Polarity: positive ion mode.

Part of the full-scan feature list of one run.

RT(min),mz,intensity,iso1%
10.58,361.234,2.1e4,-
10.58,359.239,1.4e4,-
10.58,166.106,1.3e4,-
10.58,121.966,1.3e4,-
10.58,149.931,1.3e4,-
10.58,713.443,1.1e4,32
10.58,301.075,8.0e3,-
10.58,326.875,7.8e3,-
10.58,185.115,7.2e3,-
10.58,441.297,5.6e3,-
10.58,447.905,5.5e3,-
10.58,254.138,5.4e3,-
10.58,905.750,4.6e3,-
10.58,191.128,4.2e3,-
10.58,561.410,3.7e3,-
10.58,337.105,3.4e3,-
10.58,316.930,3.3e3,-
10.58,243.941,3.0e3,-
10.58,605.434,3.0e3,-
10.59,576.410,1.3e4,-
10.59,148.086,1.1e4,-
10.59,532.384,1.0e4,-
10.59,620.436,9.9e3,22
10.59,189.114,7.8e3,-
10.59,162.102,4.8e3,-
10.59,204.124,4.5e3,-
10.59,177.113,4.0e3,-
10.59,163.098,1.0e4,-
10.59,110.071,9.2e3,-
10.59,213.112,5.1e3,-
10.60,816.578,2.3e4,47
10.60,802.538,2.1e4,-
10.60,858.592,1.9e4,-
10.60,393.208,1.9e4,-
10.60,432.169,1.6e4,-
10.60,823.533,1.4e4,-
10.60,309.088,1.3e4,-
10.60,896.537,1.1e4,42
10.60,749.512,1.1e4,-
10.60,854.568,8.5e3,-
10.60,859.611,6.3e3,-
10.60,862.622,5.7e3,-
10.60,306.892,5.6e3,-
10.60,311.085,5.4e3,-
10.60,385.901,1.9e4,-
10.60,791.558,1.8e4,72
10.60,870.547,1.7e4,-
10.60,793.559,1.5e4,-
10.60,860.612,1.4e4,43
10.60,257.939,1.2e4,-
10.60,764.546,1.1e4,64
10.60,740.528,1.0e4,-
10.60,764.054,8.6e3,-
10.60,772.059,7.3e3,71
10.60,456.759,6.2e3,-
10.60,738.526,5.8e3,-
10.60,874.541,5.3e3,-
10.60,522.356,4.6e3,-
10.60,747.484,4.1e3,-
10.61,838.624,2.4e4,32
10.61,385.755,2.4e4,38
10.61,577.520,2.3e4,32
10.61,778.550,2.3e4,-
10.61,689.556,2.2e4,40
10.61,319.194,2.2e4,-
10.61,362.236,2.2e4,-
10.61,410.762,2.2e4,54
10.61,776.553,2.1e4,36
10.61,392.281,2.0e4,-
10.61,793.071,2.0e4,45
10.61,386.761,1.8e4,32
10.61,395.758,1.7e4,45
10.61,343.195,1.6e4,-
10.61,404.786,1.6e4,55
10.61,477.755,1.5e4,-
10.61,423.771,1.4e4,-
10.61,381.739,1.4e4,49
10.61,394.749,1.4e4,47
10.61,425.784,1.4e4,-
10.61,331.843,1.2e4,-
10.61,490.809,1.2e4,-
10.61,818.595,1.1e4,-
10.61,779.058,1.1e4,-
10.61,339.219,1.1e4,-
10.61,461.803,1.0e4,-
10.61,360.848,1.0e4,-
10.61,806.082,9.3e3,-
10.61,336.220,9.3e3,-
10.61,346.259,8.6e3,-
10.61,385.281,8.5e3,-
10.61,736.585,8.5e3,-
10.61,240.965,8.1e3,-
10.61,753.542,8.1e3,-
10.61,730.582,7.6e3,-
10.61,422.761,7.6e3,-
10.61,416.791,7.5e3,-
10.61,199.950,7.3e3,-
10.61,776.043,7.1e3,-
10.61,473.739,6.0e3,-
10.61,599.500,6.0e3,-
10.61,548.407,5.9e3,-
10.61,424.268,5.8e3,-
10.61,478.764,5.4e3,-
10.61,401.871,5.0e3,-
10.61,820.636,4.8e3,-
10.61,435.307,4.3e3,-
10.61,100.957,1.8e4,-
10.61,242.913,1.5e4,-
10.61,627.531,1.3e4,45
10.61,605.549,1.3e4,36
10.61,143.980,1.2e4,-
10.61,364.257,1.2e4,-
10.61,405.789,1.2e4,51
10.61,575.504,9.8e3,-
10.61,601.517,9.7e3,35
10.61,142.985,9.1e3,-
10.61,716.514,8.3e3,-
10.61,625.513,8.2e3,-
10.61,707.547,8.1e3,-
10.61,928.493,7.9e3,-
10.61,361.271,7.9e3,-
10.61,421.777,7.8e3,-
10.61,382.748,7.4e3,-
10.61,369.737,6.8e3,-
10.61,370.245,6.5e3,-
10.61,463.265,6.0e3,-
10.61,434.301,6.0e3,-
10.61,486.748,5.6e3,-
10.61,202.895,5.3e3,-
10.61,377.736,4.5e3,-
10.61,626.526,4.3e3,-
10.61,298.878,4.1e3,-
10.61,432.765,3.3e3,-
10.62,347.817,1.9e4,20
10.62,248.900,1.8e4,-
10.62,472.733,1.3e4,50
10.62,420.762,1.1e4,-
10.62,246.864,1.0e4,-
10.62,485.740,7.3e3,-
10.62,135.992,6.4e3,-
10.62,173.929,5.6e3,-
10.62,480.720,4.1e3,-
10.62,369.350,1.7e4,-
10.62,124.957,1.6e4,-
10.62,420.768,9.3e3,-
10.62,299.886,8.6e3,-
10.62,167.985,8.2e3,-
10.62,155.975,5.9e3,-
10.62,466.215,3.7e3,-
10.63,138.994,1.9e4,-
10.63,953.431,9.3e3,-
10.63,108.962,6.9e3,-
10.63,955.437,6.3e3,-
10.63,238.943,6.3e3,-
10.63,279.859,5.0e3,-
10.63,94.965,3.4e3,-
10.63,133.927,1.1e4,-
10.63,114.967,1.1e4,-
10.63,943.405,9.7e3,-
10.63,91.505,9.4e3,-
10.63,99.513,8.8e3,-
10.63,277.856,7.5e3,-
10.63,186.956,7.4e3,-
10.63,243.922,6.0e3,-
10.63,194.152,6.0e3,-
10.63,245.914,4.6e3,-
10.63,197.916,4.6e3,-
10.64,90.507,2.3e4,-
10.64,225.911,1.5e4,-
10.64,126.970,1.3e4,-
10.64,115.965,1.2e4,-
10.64,261.888,1.1e4,-
10.64,127.967,7.8e3,-
10.64,254.915,7.6e3,-
10.64,217.107,4.7e3,-
10.64,189.113,4.2e3,-
10.64,296.864,4.0e3,-
10.64,111.983,2.1e4,-
10.64,258.887,2.0e4,-
10.64,68.994,1.4e4,-
10.64,184.002,1.3e4,-
10.64,149.081,6.1e3,-
10.64,294.864,4.9e3,-
10.64,201.975,4.1e3,-
10.64,195.992,4.1e3,-
10.64,117.958,3.9e3,-
10.64,127.458,3.5e3,-
10.64,100.510,3.3e3,-
10.64,248.171,3.3e3,-
10.64,101.950,3.3e3,-
10.64,199.978,3.0e3,-
10.64,88.509,3.0e3,-
10.64,295.867,2.9e3,-
10.65,149.955,6.7e3,-
10.65,156.985,6.1e3,-
10.65,136.463,5.2e3,-
10.65,184.985,4.3e3,-
10.65,69.995,3.2e3,-
10.65,306.889,3.0e3,-
10.66,98.512,1.1e4,-
